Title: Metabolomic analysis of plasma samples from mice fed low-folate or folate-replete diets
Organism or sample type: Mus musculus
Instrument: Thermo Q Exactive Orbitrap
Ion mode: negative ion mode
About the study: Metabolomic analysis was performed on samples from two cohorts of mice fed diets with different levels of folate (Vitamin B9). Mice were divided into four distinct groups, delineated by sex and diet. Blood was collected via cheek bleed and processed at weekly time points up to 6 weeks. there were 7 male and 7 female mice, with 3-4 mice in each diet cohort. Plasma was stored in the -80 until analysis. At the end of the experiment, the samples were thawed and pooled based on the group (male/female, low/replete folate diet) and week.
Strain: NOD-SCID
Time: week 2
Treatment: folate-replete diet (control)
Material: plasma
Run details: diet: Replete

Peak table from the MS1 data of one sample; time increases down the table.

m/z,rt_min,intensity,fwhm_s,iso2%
223.083,6.81,7.8e4,16,-
71.014,6.81,7.4e4,25,-
285.046,6.81,6.6e4,14,-
163.117,6.81,5.5e4,15,-
499.184,6.81,5.1e4,7,-
277.145,6.81,4.6e4,113,-
312.732,6.81,4.2e4,35,-
404.124,6.81,3.6e4,14,-
139.040,6.81,3.5e4,19,-
222.099,6.81,3.4e4,20,-
367.038,6.83,3.5e5,12,-
131.035,6.83,1.6e5,14,-
247.064,6.83,1.4e5,11,-
143.035,6.83,1.2e5,24,-
374.150,6.83,9.6e4,14,-
290.094,6.83,9.2e4,9,-
266.039,6.83,7.3e4,14,-
130.051,6.83,7.2e4,16,-
283.802,6.83,6.7e4,41,-
311.043,6.83,6.6e4,12,-
336.080,6.83,5.8e4,13,-
159.078,6.83,5.1e4,19,-
83.014,6.83,5.1e4,20,-
353.127,6.83,4.5e4,11,-
106.981,6.83,4.1e4,12,-
203.042,6.83,3.9e4,13,-
377.935,6.83,3.7e4,18,-
144.958,6.83,3.7e4,6,-
455.159,6.83,3.6e4,5,-
301.768,6.83,3.5e4,31,-
101.025,6.85,3.7e5,15,-
345.013,6.85,3.4e5,16,-
291.090,6.85,3.2e5,11,-
125.991,6.85,2.6e5,12,-
223.009,6.85,2.3e5,15,-
267.035,6.85,1.8e5,16,-
292.768,6.85,1.5e5,44,-
300.987,6.85,1.5e5,19,-
145.051,6.85,1.3e5,13,-
198.865,6.85,1.3e5,161,-
122.976,6.85,1.2e5,58,-
344.017,6.85,1.1e5,15,-
365.136,6.85,1.0e5,14,-
202.969,6.85,9.8e4,14,-
633.179,6.85,8.7e4,117,-
334.120,6.85,8.4e4,12,-
387.078,6.85,8.4e4,13,-
203.054,6.85,7.7e4,14,-
229.033,6.85,7.3e4,14,-
325.102,6.85,6.2e4,16,-
201.018,6.85,5.6e4,15,-
241.010,6.85,5.4e4,16,-
349.113,6.85,5.3e4,12,-
207.069,6.85,5.2e4,12,-
337.001,6.85,4.7e4,11,-
445.015,6.85,4.3e4,11,-
263.035,6.85,4.3e4,12,-
219.019,6.85,4.0e4,14,-
177.093,6.85,3.9e4,54,-
224.028,6.85,3.8e4,18,-
246.067,6.85,3.6e4,5,-
389.134,6.85,3.5e4,15,-
113.025,6.87,3.3e5,14,-
199.038,6.87,2.0e5,14,-
173.057,6.87,1.9e5,16,-
79.957,6.87,1.8e5,13,-
222.013,6.87,8.5e4,11,-
159.018,6.87,8.3e4,13,-
431.104,6.87,8.1e4,11,-
201.035,6.87,6.7e4,14,-
224.888,6.87,6.2e4,11,-
404.980,6.87,4.9e4,16,-
227.024,6.87,4.5e4,15,-
336.120,6.87,4.5e4,13,-
113.061,6.87,4.3e4,121,-
166.994,6.87,4.2e4,158,-
156.031,6.87,4.1e4,18,-
249.025,6.87,3.4e4,14,-
225.036,6.88,2.0e5,15,-
167.035,6.88,1.9e5,13,-
163.056,6.88,1.7e5,12,-
236.932,6.88,1.0e5,20,-
158.083,6.88,9.1e4,19,-
289.017,6.88,9.0e4,18,-
125.028,6.88,8.7e4,13,-
203.068,6.88,7.5e4,18,-
264.088,6.88,6.2e4,16,-
74.025,6.88,5.9e4,16,-
227.967,6.88,5.2e4,15,-
125.000,6.88,4.4e4,7,-
146.974,6.88,4.3e4,12,-
348.124,6.88,4.1e4,13,-
163.073,6.88,3.7e4,9,-
326.080,6.88,3.4e4,9,-
369.061,6.90,3.1e5,11,-
278.125,6.90,2.9e5,16,-
107.934,6.90,2.2e5,235,-
225.969,6.90,9.0e4,15,-
318.998,6.90,8.6e4,18,-
179.002,6.90,5.3e4,12,-
210.078,6.90,4.2e4,16,-
96.970,6.90,3.8e4,103,-
299.990,6.90,3.8e4,15,-
185.023,6.90,3.6e4,12,-
234.935,6.92,1.3e5,22,-
172.993,6.92,4.1e4,61,-
138.033,6.92,4.0e4,13,-
223.135,6.92,3.6e4,97,-
166.062,6.92,3.4e4,43,-
301.006,6.94,9.7e4,20,-
243.050,6.94,4.8e4,12,-
305.038,6.94,4.1e4,15,-
172.008,6.96,3.6e5,13,-
173.093,6.96,1.1e5,15,-
183.041,6.96,6.3e4,13,-
244.060,6.96,4.6e4,12,-
139.007,6.98,4.5e5,5,-
216.099,6.98,3.2e5,14,-
265.045,6.98,2.2e5,13,-
149.010,6.98,4.4e4,105,-
200.174,6.98,3.7e4,33,-
371.067,6.98,3.7e4,115,-
269.059,6.98,3.5e4,8,-
230.104,7.00,2.1e5,19,-
102.020,7.00,6.0e4,18,-
187.867,7.00,5.8e4,73,-
257.115,7.00,4.5e4,21,-
102.056,7.02,1.1e5,18,-
360.972,7.02,4.3e4,11,-
161.010,7.04,1.5e5,14,-
320.048,7.04,4.9e4,14,-
221.067,7.06,2.7e5,15,-
155.047,7.06,2.2e5,14,-
155.947,7.06,1.1e5,38,-
103.999,7.06,7.5e4,92,-
156.944,7.08,6.3e4,43,-
173.958,7.10,1.9e5,40,-
174.955,7.10,1.5e5,36,-
233.925,7.10,6.8e4,54,-
185.869,7.10,6.1e4,111,-
358.881,7.10,5.9e4,44,-
75.009,7.12,2.6e5,14,-
215.068,7.12,2.2e5,15,-
233.078,7.12,1.0e5,14,-
116.067,7.12,6.8e4,5,-
197.082,7.12,5.0e4,28,-
209.828,7.12,4.6e4,57,-
158.046,7.12,3.5e4,44,-
242.044,7.14,1.9e5,17,-
128.072,7.14,1.5e5,14,-
143.046,7.14,9.2e4,13,-
241.120,7.14,6.2e4,18,-
411.091,7.14,4.5e4,46,-
234.922,7.14,4.4e4,85,-
315.097,7.14,4.2e4,13,-
194.906,7.16,1.0e5,101,-
281.113,7.16,8.4e4,21,-
157.026,7.16,7.1e4,13,-
194.069,7.16,6.2e4,12,-
180.034,7.16,5.6e4,14,-
312.012,7.16,4.3e4,38,-
167.054,7.16,3.7e4,54,-
116.075,7.18,1.5e5,11,-
116.077,7.18,6.0e4,11,-
327.160,7.18,6.0e4,17,-
113.036,7.18,5.4e4,18,-
381.204,7.18,5.0e4,79,-
419.012,7.18,4.0e4,61,-
194.119,7.18,3.7e4,82,-
136.863,7.20,2.7e5,90,-
255.133,7.20,1.8e5,14,-
290.037,7.20,1.8e5,17,-
221.801,7.22,3.0e5,110,-
225.796,7.22,2.3e5,110,-
121.082,7.22,7.2e4,13,-
344.147,7.22,4.0e4,20,-
190.073,7.22,3.9e4,17,-
343.064,7.22,3.6e4,34,-
171.067,7.24,2.7e5,19,-
248.925,7.24,1.5e5,14,-
117.069,7.24,7.2e4,14,-
227.794,7.24,7.2e4,56,-
189.077,7.24,5.6e4,26,-
250.073,7.26,3.9e5,17,-
390.982,7.26,9.6e4,13,-
254.016,7.26,6.9e4,32,-
239.959,7.26,5.8e4,14,-
254.104,7.26,5.8e4,23,-
116.039,7.26,5.6e4,14,-
125.036,7.26,4.9e4,50,-
320.896,7.26,4.3e4,40,-
371.976,7.26,4.0e4,17,-
185.094,7.26,4.0e4,26,-
116.079,7.26,3.9e4,20,-
366.980,7.26,3.7e4,12,-
186.078,7.26,3.6e4,32,-
235.122,7.26,3.4e4,95,-
206.047,7.28,1.5e5,64,-
372.972,7.28,1.4e5,15,-
127.077,7.28,1.2e5,20,-
